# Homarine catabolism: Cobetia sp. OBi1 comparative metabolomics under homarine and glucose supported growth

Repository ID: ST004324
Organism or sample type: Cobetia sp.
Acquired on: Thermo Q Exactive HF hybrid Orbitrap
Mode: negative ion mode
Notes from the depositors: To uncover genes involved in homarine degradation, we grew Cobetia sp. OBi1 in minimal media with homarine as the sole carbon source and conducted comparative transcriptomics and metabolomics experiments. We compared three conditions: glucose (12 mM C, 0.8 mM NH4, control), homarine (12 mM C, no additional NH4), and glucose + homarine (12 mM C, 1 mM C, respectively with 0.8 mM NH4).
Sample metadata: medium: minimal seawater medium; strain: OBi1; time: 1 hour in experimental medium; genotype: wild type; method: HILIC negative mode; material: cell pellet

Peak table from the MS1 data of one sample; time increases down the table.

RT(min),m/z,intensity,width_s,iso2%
9.92,293.176,6.0e4,20,-
9.92,242.104,5.9e4,9,-
9.92,131.956,5.5e4,24,-
9.92,61.036,4.7e4,16,-
9.92,305.045,3.8e4,10,-
9.92,118.951,3.6e4,16,-
9.92,134.046,3.3e4,7,-
9.94,303.002,1.3e5,10,-
9.94,212.928,8.9e4,15,-
9.94,173.828,8.3e4,9,-
9.94,170.832,7.1e4,7,-
9.94,197.808,5.2e4,11,-
9.94,170.996,3.2e4,19,-
9.95,288.909,2.5e5,19,-
9.95,101.060,1.6e5,10,-
9.95,419.009,5.4e4,7,-
9.95,289.909,4.2e4,17,-
9.95,212.132,3.9e4,10,-
9.95,360.961,3.9e4,7,-
9.97,364.890,9.5e4,12,-
9.97,366.886,5.1e4,17,-
9.97,268.902,4.5e4,28,-
9.97,157.011,4.4e4,11,-
9.97,168.836,3.6e4,9,-
9.99,125.899,2.2e5,90,-
9.99,235.953,1.8e5,36,-
9.99,346.872,1.0e5,57,-
9.99,287.912,8.3e4,21,-
9.99,230.916,5.1e4,13,-
9.99,61.005,3.5e4,21,-
10.00,101.023,1.6e5,8,-
10.00,267.025,3.6e4,5,-
10.00,339.200,3.3e4,12,-
10.02,93.000,4.1e4,29,-
10.04,348.869,8.5e4,59,-
10.04,143.107,7.5e4,18,-
10.05,61.115,5.9e4,10,-
10.05,212.134,3.6e4,14,-
10.07,61.998,8.6e4,14,-
10.07,176.009,4.6e4,13,-
10.09,292.016,1.9e5,13,-
10.09,298.115,7.9e4,10,-
10.09,154.086,3.3e4,40,-
10.09,84.019,3.2e4,13,-
10.09,273.110,3.1e4,12,-
10.10,140.032,3.7e4,9,-
10.12,129.018,1.1e5,14,-
10.12,233.924,8.7e4,33,-
10.12,211.277,3.2e4,6,-
10.12,157.086,3.1e4,27,-
10.14,100.984,2.0e5,15,-
10.14,134.972,4.3e4,27,-
10.14,293.891,3.1e4,23,-
10.14,185.991,3.1e4,13,-
10.15,61.002,1.2e5,8,-
10.15,214.833,4.0e4,37,-
10.19,127.025,4.6e4,16,-
10.21,292.892,1.0e5,35,-
10.21,313.931,6.9e4,31,-
10.21,217.048,6.6e4,15,-
10.21,272.883,4.5e4,12,-
10.21,94.996,3.7e4,26,-
10.21,168.050,3.5e4,25,-
10.23,181.071,2.2e5,14,-
10.23,95.975,1.8e5,18,-
10.23,140.082,1.4e5,22,-
10.23,234.921,5.5e4,37,-
10.23,174.961,5.3e4,31,-
10.23,166.957,4.3e4,25,-
10.23,219.045,3.1e4,14,-
10.24,131.035,7.9e4,8,-
10.24,122.967,3.8e4,31,-
10.26,174.954,2.4e5,32,-
10.26,61.017,1.1e5,13,-
10.26,207.051,6.0e4,12,-
10.28,111.007,3.0e4,36,-
10.30,404.559,2.1e5,26,-
10.30,254.698,2.1e5,12,-
10.30,310.902,1.9e5,33,-
10.30,403.556,8.4e4,19,-
10.30,234.932,6.6e4,30,-
10.30,129.091,6.2e4,54,-
10.31,810.125,1.0e5,20,-
10.31,134.046,4.4e4,33,-
10.31,195.939,3.2e4,26,-
10.33,162.959,6.1e4,21,-
10.33,212.877,5.9e4,13,-
10.33,211.277,5.6e4,12,-
10.33,84.019,5.0e4,21,-
10.33,144.066,4.5e4,10,-
10.33,249.369,3.4e4,22,-
10.35,172.024,8.0e4,10,-
10.35,146.024,7.9e4,29,-
10.35,148.112,7.8e4,26,-
10.35,68.024,6.6e4,14,-
10.35,235.121,4.3e4,33,-
10.35,157.008,3.5e4,13,-
10.35,227.201,3.3e4,42,-
10.35,135.055,3.1e4,14,-
10.37,194.905,2.8e5,39,-
